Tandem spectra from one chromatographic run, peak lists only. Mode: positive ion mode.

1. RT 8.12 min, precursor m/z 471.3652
125.082 8
140.065 7
151.086 8
156.154 7
173.096 7
193.080 7
242.246 7
248.806 7
302.150 6
315.377 6
338.301 6
371.327 8
384.350 6
433.316 6
454.196 7
456.427 6
469.480 6
471.364 100

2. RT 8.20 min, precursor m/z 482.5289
107.049 12
107.088 13
114.052 13
115.078 14
123.114 13
140.060 13
144.114 17
164.155 13
199.065 22
226.127 15
226.257 29
240.255 13
258.275 18
282.313 14
299.073 15
369.258 16
394.354 13
482.528 100

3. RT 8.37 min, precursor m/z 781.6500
184.073 49
185.078 5
204.092 2
341.305 2
361.291 2
381.296 7
382.298 4
392.315 2
423.345 100
423.402 3
424.079 2
424.349 31
424.422 3
425.296 3
425.353 7
426.345 2

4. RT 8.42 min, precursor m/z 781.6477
159.068 5
184.073 100
185.076 10
267.271 5
271.247 6
284.303 6
335.324 8
339.293 7
381.300 5
416.172 6
421.336 6
422.306 8
423.346 22
424.351 10
588.510 5
644.590 6
711.543 5
723.481 5

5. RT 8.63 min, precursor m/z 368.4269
105.072 13
109.105 16
140.117 17
147.113 18
177.133 15
182.083 14
183.133 13
185.080 18
233.157 13
233.765 17
243.092 13
271.168 16
298.334 14
310.313 15
325.346 14
340.355 15
349.198 14
368.428 100

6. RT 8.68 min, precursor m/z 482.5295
137.126 7
139.069 9
184.074 13
226.249 11
240.267 8
241.218 11
254.286 19
255.285 9
258.281 16
259.104 7
282.316 9
307.195 8
325.371 7
339.278 13
367.343 7
370.910 8
464.519 16
482.527 100

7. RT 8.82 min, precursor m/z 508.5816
114.095 9
142.939 15
168.031 9
195.102 9
203.152 9
242.281 13
253.136 10
254.247 38
256.318 11
308.172 9
405.324 13
409.372 9
447.376 9
465.012 9
492.572 12
493.571 10
506.378 14
508.582 100

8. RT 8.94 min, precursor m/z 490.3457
106.072 4
122.101 4
176.987 4
217.195 4
265.192 5
284.175 5
287.172 4
305.130 25
306.129 7
361.193 100
362.195 25
363.201 8
417.064 4
417.260 32
418.263 13
419.266 4
431.349 5
473.317 7

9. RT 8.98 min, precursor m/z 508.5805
123.118 7
124.084 7
233.190 6
236.067 6
254.246 36
255.250 9
270.318 9
286.307 6
292.271 6
353.770 6
356.141 6
439.657 7
446.334 6
447.381 22
448.388 6
492.551 6
506.391 7
508.579 100

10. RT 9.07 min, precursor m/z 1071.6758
184.072 11
204.085 16
206.101 9
217.101 9
367.125 12
447.313 11
451.375 100
452.379 31
453.394 12
453.489 9
454.496 9
520.525 17
521.511 24
643.290 61
644.299 32
644.634 12
645.293 17
646.301 13

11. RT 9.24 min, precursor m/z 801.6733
184.074 100
185.075 11
194.123 2
264.267 10
265.262 3
356.346 3
461.368 2
590.590 3
600.497 2
602.588 10
603.581 4
604.596 3
620.605 7
621.591 2
659.590 3
661.615 3
782.672 2
783.655 3

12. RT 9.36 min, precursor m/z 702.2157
54.053 11
131.088 11
149.036 9
173.132 58
174.132 26
184.074 100
185.076 13
185.136 15
250.270 9
255.210 52
256.214 13
257.228 10
259.247 11
286.307 11
367.202 10
400.384 9
401.270 15
563.495 10

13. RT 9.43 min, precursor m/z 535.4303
50.992 28
149.128 26
170.114 24
192.159 30
254.254 37
280.296 29
282.277 30
282.313 37
335.256 25
473.352 30
473.380 30
474.407 28
475.376 40
475.411 100
477.411 25
533.364 36
533.416 32
533.472 27

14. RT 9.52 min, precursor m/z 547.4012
118.078 30
138.138 32
149.099 38
166.102 30
167.982 33
212.039 39
254.250 30
264.265 30
267.159 30
282.282 100
351.044 31
429.370 34
485.409 34
489.383 37
491.396 32
545.377 37
545.593 31
547.406 48

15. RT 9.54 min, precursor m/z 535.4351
124.117 13
180.186 12
254.282 13
264.161 15
282.284 13
282.312 27
286.312 22
363.177 24
464.546 12
473.365 13
473.395 23
475.410 100
476.418 17
477.433 16
520.581 28
532.570 12
533.386 25
535.428 94

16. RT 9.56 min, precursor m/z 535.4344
131.073 22
184.208 17
235.915 16
282.316 55
286.314 29
394.314 15
405.120 17
413.335 19
473.316 15
473.360 51
474.365 16
475.417 55
476.413 37
520.575 28
533.380 41
533.416 18
533.424 16
535.434 100

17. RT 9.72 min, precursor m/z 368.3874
96.083 14
99.042 11
109.100 12
114.088 12
116.102 11
119.084 11
137.126 11
144.137 57
145.139 13
172.178 11
213.116 34
242.280 10
256.266 11
282.305 12
298.306 11
303.201 12
326.337 12
368.392 100

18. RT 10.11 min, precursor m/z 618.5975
173.138 19
175.031 19
215.124 20
307.311 32
308.298 73
325.322 25
326.324 23
327.170 20
335.343 41
336.324 100
337.327 47
353.358 87
354.360 22
477.387 20
561.505 29
615.537 20
616.466 30
616.565 39

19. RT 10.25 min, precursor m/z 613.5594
111.091 12
117.095 14
138.086 12
166.086 14
167.150 17
208.125 12
227.203 12
243.178 13
283.260 16
286.312 21
308.317 12
313.308 13
314.135 14
336.336 12
436.486 12
443.164 12
496.917 13
613.562 100

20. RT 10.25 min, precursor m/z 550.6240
167.174 11
225.224 11
254.280 16
270.277 12
282.319 24
283.316 17
298.354 12
311.290 70
317.158 12
321.132 11
352.379 11
490.396 14
504.416 12
520.588 12
535.549 12
547.211 12
548.545 12
550.627 100

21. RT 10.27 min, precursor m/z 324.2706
93.915 6
99.015 5
109.101 8
110.071 4
112.021 5
116.051 5
125.118 5
126.036 5
128.054 7
143.069 4
148.103 5
155.105 6
192.164 4
228.158 5
235.012 5
284.152 4
322.313 8
324.271 100

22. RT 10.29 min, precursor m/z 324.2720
97.099 8
121.102 10
135.119 13
186.222 12
208.077 9
210.132 10
238.106 8
267.119 7
279.029 9
279.138 11
283.171 9
288.717 11
293.309 12
304.904 13
322.124 7
322.252 9
322.308 8
324.271 100

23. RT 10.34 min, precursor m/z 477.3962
95.063 58
124.086 93
133.090 69
150.817 62
159.116 92
167.107 60
216.923 61
233.083 61
240.280 60
255.266 56
256.262 89
263.212 57
282.286 67
283.282 63
340.366 60
475.286 100
475.406 100
477.400 60

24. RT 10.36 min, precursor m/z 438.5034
149.138 9
165.020 9
177.176 10
186.222 9
197.193 13
226.266 9
241.209 17
242.251 9
242.293 10
244.265 14
277.259 10
281.131 10
298.310 9
382.395 8
385.284 9
393.163 10
398.335 8
438.509 100

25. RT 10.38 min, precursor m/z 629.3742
110.061 12
111.116 12
116.067 14
165.171 12
166.171 15
201.132 14
268.261 14
269.242 14
293.214 14
339.282 22
359.376 12
366.335 24
441.210 13
569.448 17
583.513 12
611.852 13
627.545 14
629.374 100

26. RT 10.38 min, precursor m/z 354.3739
102.100 9
110.092 9
112.114 10
116.109 10
172.171 9
189.118 9
224.239 10
252.299 9
256.092 9
267.288 10
284.299 16
285.301 9
295.318 8
308.148 10
336.362 18
337.217 11
342.159 9
354.376 100

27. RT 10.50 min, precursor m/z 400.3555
109.099 7
111.051 9
123.091 8
123.114 7
125.078 8
132.105 7
206.889 9
258.184 7
284.276 11
284.796 8
285.269 12
323.309 7
330.236 8
356.227 12
397.268 7
398.303 7
398.421 7
400.358 100

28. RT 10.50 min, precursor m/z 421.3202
97.101 10
109.074 9
124.087 9
139.055 10
139.116 11
159.111 8
169.071 11
193.119 8
200.236 10
207.089 10
214.218 9
265.176 9
366.395 9
373.318 9
403.306 16
410.413 9
419.251 9
421.324 100

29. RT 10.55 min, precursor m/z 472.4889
109.076 14
111.106 20
145.102 14
166.163 16
170.202 16
216.265 14
218.125 15
244.271 17
248.214 14
259.196 14
288.177 14
329.912 15
355.347 16
468.532 14
469.540 17
470.380 14
470.520 36
472.491 100

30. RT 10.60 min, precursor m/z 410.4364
98.097 9
109.100 10
133.106 9
135.118 7
137.131 8
158.158 9
164.151 8
186.185 29
205.192 7
225.085 8
228.207 7
230.081 8
243.204 10
267.175 8
280.300 14
322.271 8
408.339 14
410.436 100

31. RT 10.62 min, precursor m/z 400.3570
147.082 7
147.118 10
161.088 9
172.137 6
184.068 8
188.130 8
200.121 4
227.852 7
244.156 6
287.220 8
314.013 5
329.234 3
364.340 6
368.037 9
384.329 8
400.357 100

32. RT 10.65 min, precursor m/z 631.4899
121.101 12
123.115 13
143.137 12
169.081 14
180.129 13
269.257 12
313.290 16
319.224 16
327.230 12
341.304 12
513.460 13
572.468 18
577.657 13
628.451 13
629.460 12
629.520 16
629.615 14
631.491 100

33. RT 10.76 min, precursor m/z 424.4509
121.099 12
135.122 14
159.038 13
184.211 15
196.206 14
214.220 53
215.223 25
216.221 12
242.249 72
279.218 17
281.148 12
298.303 14
303.081 13
365.228 13
414.811 15
422.208 13
422.344 14
424.455 100

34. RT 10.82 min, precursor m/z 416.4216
102.127 8
123.100 7
132.102 6
133.096 7
134.093 7
162.128 7
228.087 6
234.813 5
241.175 6
241.274 6
284.831 9
331.326 5
359.203 7
361.081 6
369.221 6
376.865 8
413.509 6
416.420 100

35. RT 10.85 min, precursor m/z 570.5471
104.073 17
254.291 15
282.318 60
283.263 16
283.315 16
285.141 18
300.115 15
300.349 19
311.295 100
312.296 55
382.404 29
391.362 16
396.422 20
397.416 19
408.422 15
466.525 19
568.587 17
570.539 17

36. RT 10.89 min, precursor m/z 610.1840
149.045 18
167.056 11
221.084 18
222.085 9
239.095 42
240.095 11
267.000 9
281.049 17
285.010 26
299.062 40
355.070 100
356.070 35
357.068 25
358.070 13
373.080 15
400.990 11
415.037 14
418.994 14

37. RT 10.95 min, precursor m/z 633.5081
86.030 13
133.082 14
151.145 13
174.146 13
221.118 13
243.104 15
255.236 19
314.358 13
335.120 13
337.277 34
495.449 13
522.923 13
561.472 13
571.464 27
631.489 44
631.540 17
631.651 16
633.505 100

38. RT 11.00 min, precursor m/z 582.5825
122.880 18
195.061 17
254.286 100
264.268 72
265.274 29
268.290 23
268.313 17
282.280 41
282.315 52
283.319 50
298.308 21
311.296 31
339.322 17
492.554 20
521.580 32
539.605 16
580.574 27
582.583 76

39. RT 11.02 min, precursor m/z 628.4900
109.095 7
115.040 6
125.136 7
126.139 7
133.088 7
136.123 6
175.158 7
238.233 7
264.263 6
345.199 8
560.503 100
561.507 42
562.505 10
562.518 8
563.522 9
568.519 7
571.492 7
626.655 9

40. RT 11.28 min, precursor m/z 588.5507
97.077 32
166.094 31
250.187 40
295.156 30
305.293 87
306.279 66
307.310 81
308.297 61
309.303 47
323.306 100
325.321 72
369.318 41
417.393 31
432.454 41
494.522 34
585.565 30
586.466 29
586.494 69

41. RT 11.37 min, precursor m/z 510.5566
97.099 13
109.118 13
132.101 17
240.268 20
242.283 17
254.248 20
254.284 57
256.259 14
256.957 13
259.284 17
270.328 17
282.321 27
282.348 13
286.310 13
287.306 13
492.545 21
508.543 100
510.554 76

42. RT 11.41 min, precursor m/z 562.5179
105.059 17
120.986 23
123.091 17
124.089 19
282.290 16
284.290 23
299.300 20
305.292 18
310.306 20
377.296 17
522.573 28
545.526 18
559.426 21
559.463 19
559.571 20
560.496 74
560.587 31
562.520 100

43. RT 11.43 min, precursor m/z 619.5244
124.084 12
126.131 14
166.099 14
229.059 12
239.143 11
363.325 13
374.263 12
380.333 13
410.454 12
470.049 13
557.486 17
559.505 46
560.490 24
613.095 12
616.475 14
616.586 14
617.493 52
619.523 100

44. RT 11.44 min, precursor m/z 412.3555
95.080 8
96.087 7
119.084 10
121.104 8
123.041 7
148.938 7
158.155 14
163.003 7
172.166 8
242.249 6
316.170 8
326.336 8
333.314 6
345.227 7
367.857 7
370.018 7
410.436 12
412.356 100

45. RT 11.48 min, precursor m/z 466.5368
138.099 1
184.214 1
212.236 1
224.236 1
226.251 1
231.268 2
240.269 2
242.285 4
243.284 1
244.263 3
254.280 2
255.296 2
270.313 2
272.298 2
286.322 2
450.506 2
464.058 1
466.538 100

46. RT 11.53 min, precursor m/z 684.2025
124.082 23
167.052 18
221.088 22
225.043 31
239.093 45
301.060 25
341.017 36
342.019 17
355.066 56
356.070 37
357.069 20
359.025 100
360.026 46
374.082 18
429.086 79
431.084 36
615.488 36
616.494 17

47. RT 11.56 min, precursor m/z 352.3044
106.065 8
113.031 10
121.104 8
124.093 12
130.157 12
137.129 8
157.087 9
159.089 15
210.130 14
227.163 8
249.120 10
281.119 7
284.292 8
285.052 8
310.350 11
333.163 8
335.118 8
352.302 100

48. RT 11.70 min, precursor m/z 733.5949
124.090 13
140.075 14
169.126 12
177.108 12
184.074 100
448.911 13
495.584 14
613.552 12
615.484 12
619.513 21
619.550 11
663.536 14
672.557 14
687.350 11
731.571 29
731.609 32
731.652 17
733.589 33

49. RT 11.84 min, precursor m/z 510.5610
109.095 14
176.077 14
226.252 25
254.284 35
255.284 23
271.316 13
282.278 13
282.317 21
283.336 16
284.299 15
286.312 22
296.087 14
336.087 13
464.505 15
490.538 15
492.547 16
508.551 100
510.568 98

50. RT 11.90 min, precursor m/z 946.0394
263.222 2
276.888 2
299.087 2
433.126 2
452.481 3
453.693 3
467.076 3
480.532 3
494.567 100
495.568 42
496.572 10
500.861 2
861.371 2
943.721 2

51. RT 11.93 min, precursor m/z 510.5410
111.118 23
135.113 23
210.752 26
212.235 25
226.248 43
254.286 38
255.056 24
267.213 22
282.312 42
310.346 26
418.499 22
461.281 21
464.522 34
465.528 37
491.518 24
492.563 26
507.348 26
508.545 100

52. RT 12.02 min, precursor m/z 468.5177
123.115 6
147.118 7
166.100 7
212.254 8
223.057 7
226.252 9
237.109 7
240.272 16
242.295 8
244.268 21
254.285 18
258.278 14
272.296 7
273.302 8
450.503 11
451.500 8
466.539 41
468.515 100

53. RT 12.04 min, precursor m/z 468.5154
110.076 7
226.259 16
227.252 7
240.270 9
242.254 7
244.262 9
254.284 15
255.294 9
258.279 13
296.300 7
299.308 6
415.805 10
450.510 14
451.507 8
453.534 7
461.113 7
466.537 53
468.517 100

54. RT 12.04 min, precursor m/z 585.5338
95.087 9
130.126 9
166.174 11
210.116 10
226.959 10
298.312 20
299.316 19
307.313 34
308.297 100
311.293 18
312.296 9
325.323 60
325.370 10
451.487 9
582.588 45
583.584 26
583.667 10
585.538 78

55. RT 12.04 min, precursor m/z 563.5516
249.168 15
252.269 21
264.267 62
264.327 13
281.298 18
282.281 100
282.314 21
283.283 15
284.298 28
299.307 38
300.303 13
307.308 15
308.297 77
309.297 19
325.327 22
510.577 12
561.396 14
561.478 15

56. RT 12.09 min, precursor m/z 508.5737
120.984 11
139.080 11
193.026 11
212.222 11
225.187 12
226.243 15
254.280 21
263.187 12
274.305 12
282.317 33
363.236 11
425.289 11
461.234 11
464.515 17
465.503 14
492.583 11
506.375 11
508.574 100

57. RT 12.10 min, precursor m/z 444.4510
121.076 10
127.839 10
132.104 10
139.073 11
163.113 10
167.991 11
175.019 11
184.979 10
192.998 9
247.876 12
288.708 9
311.170 8
322.341 10
328.235 8
394.433 12
403.181 8
429.373 8
444.450 100

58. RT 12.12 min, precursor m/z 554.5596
226.248 17
254.286 27
255.294 17
257.282 20
282.318 50
283.318 23
296.327 20
464.516 24
465.524 17
492.547 23
493.542 25
494.569 38
495.569 18
520.584 19
534.596 23
536.586 22
552.605 37
554.561 100

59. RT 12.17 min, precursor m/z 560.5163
137.131 11
149.077 15
204.167 16
242.215 13
281.293 12
282.279 40
283.278 12
297.305 13
307.313 13
308.296 100
325.322 24
331.046 11
335.306 12
416.164 14
503.448 12
557.559 13
557.609 11
560.522 58

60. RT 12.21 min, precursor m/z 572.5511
203.889 4
242.250 3
256.260 3
262.017 3
283.265 14
284.271 6
285.275 3
286.290 4
301.147 3
311.294 100
312.297 35
313.303 9
531.544 4
551.564 3
569.485 5
570.540 11
570.593 5
572.558 6

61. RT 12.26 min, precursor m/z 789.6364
119.988 16
125.006 13
138.098 15
184.074 100
272.752 17
363.383 15
423.278 15
494.561 45
495.565 30
496.561 16
509.603 15
637.629 15
782.514 13
785.685 16
786.598 13
787.602 41
787.661 13
789.627 18

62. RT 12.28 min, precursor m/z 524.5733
132.016 14
198.215 21
226.253 15
254.283 61
255.061 12
268.295 15
269.302 12
270.906 13
282.314 43
284.291 15
287.313 17
492.553 12
508.533 12
521.576 24
521.641 14
522.399 12
522.593 100
524.570 66

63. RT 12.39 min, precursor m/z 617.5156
94.066 30
109.102 21
124.084 26
125.085 25
138.066 24
226.256 30
306.278 57
321.194 24
334.307 27
337.246 23
345.247 23
354.363 41
494.575 24
555.495 23
557.464 33
614.568 29
615.533 25
617.517 100

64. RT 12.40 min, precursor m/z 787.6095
106.869 12
124.086 12
173.018 11
184.075 100
185.081 10
191.035 12
193.117 12
200.175 10
381.211 12
400.931 10
404.249 12
494.570 34
495.561 11
562.587 10
591.493 10
605.541 12
617.501 10
785.653 11

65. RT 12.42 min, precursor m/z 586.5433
124.095 15
125.087 15
177.091 18
298.314 18
307.310 16
308.300 100
309.314 15
313.279 39
325.320 61
346.959 15
425.409 15
527.512 14
543.417 15
551.493 18
552.388 16
583.623 21
584.607 22
586.538 69

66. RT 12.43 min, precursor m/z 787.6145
123.090 14
123.116 16
165.167 16
177.809 13
184.073 100
185.074 27
310.280 14
313.320 17
346.212 17
382.341 13
417.444 19
445.282 14
446.495 13
494.562 33
591.487 25
591.523 15
647.543 13
787.620 40

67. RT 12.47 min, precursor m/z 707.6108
133.088 12
137.135 15
165.090 12
209.072 14
283.260 13
299.188 13
351.246 13
494.292 12
494.570 38
509.611 14
533.607 12
572.122 12
591.490 13
643.525 38
703.614 18
704.628 26
705.660 15
707.614 100

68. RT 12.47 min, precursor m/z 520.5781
111.093 14
124.088 13
155.178 13
178.139 12
221.135 13
250.214 13
264.272 24
268.302 23
272.295 13
282.307 14
282.318 17
289.165 14
323.204 12
325.362 16
333.280 14
436.514 14
482.532 13
520.580 100

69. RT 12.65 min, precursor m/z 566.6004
126.136 13
128.142 14
205.191 13
231.198 13
241.279 13
242.296 16
270.316 13
282.315 100
283.292 15
284.292 36
285.294 15
311.292 31
388.353 15
492.564 13
508.547 29
510.561 22
511.567 23
520.698 18

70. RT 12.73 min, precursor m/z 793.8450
68.928 9
127.026 10
166.091 11
166.114 10
184.066 12
197.070 9
200.098 12
216.920 10
239.165 9
285.165 9
286.181 9
291.239 9
341.206 10
508.543 100
509.546 21
524.556 9
577.505 9
791.566 10

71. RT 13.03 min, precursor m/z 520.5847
124.091 47
124.117 56
133.117 43
158.964 66
163.062 38
200.953 34
251.157 35
256.267 45
264.278 59
266.801 36
283.171 42
324.174 34
353.203 35
385.190 38
443.416 35
463.479 42
473.356 37
520.587 100

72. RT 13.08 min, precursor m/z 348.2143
120.992 6
148.087 29
149.090 8
151.081 8
163.097 7
165.117 13
174.059 9
191.085 6
206.142 11
207.142 6
223.090 6
230.107 7
230.139 100
231.115 12
231.142 23
248.156 13
249.147 6
291.157 7

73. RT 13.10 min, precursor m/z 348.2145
107.057 7
124.087 8
138.907 8
147.055 10
148.086 57
166.124 6
167.104 7
190.097 7
192.076 6
204.096 9
206.140 16
230.139 100
231.143 21
232.144 6
234.074 6
243.150 7
248.160 7
249.148 7

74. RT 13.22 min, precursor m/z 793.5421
112.900 7
131.077 6
184.073 100
185.080 18
186.076 7
233.105 7
291.167 7
309.320 7
340.317 6
400.852 6
440.953 6
605.547 6
653.903 7
666.479 10
725.551 23
726.568 8
728.561 8
734.569 14

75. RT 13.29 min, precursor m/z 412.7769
127.035 14
184.076 22
240.032 18
263.993 16
270.164 15
296.152 21
337.200 25
339.252 13
356.257 16
362.259 27
362.754 13
366.779 13
371.261 100
372.264 25
380.263 31
380.775 21
382.273 15
407.250 13

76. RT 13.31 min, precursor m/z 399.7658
93.072 13
135.120 15
184.073 100
237.986 15
256.004 75
264.269 55
274.015 35
331.209 15
339.213 33
362.255 16
370.246 24
370.752 27
371.267 23
371.767 16
379.253 43
388.254 47
388.756 13
389.261 15

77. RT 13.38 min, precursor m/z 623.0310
104.084 24
188.976 25
214.919 29
232.990 29
288.120 27
289.999 24
308.940 22
314.837 26
378.119 24
405.051 23
442.939 43
456.007 23
478.001 35
478.056 25
478.998 22
496.701 31
540.014 83
623.031 100

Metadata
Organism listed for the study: Pseudomonas aeruginosa group
Instrument: maXis
Health: cystic fibrosis
Setting: pH 85
Material: sputum culture in artificial CF medium
Dataset: WinCF pH Experiments
Repository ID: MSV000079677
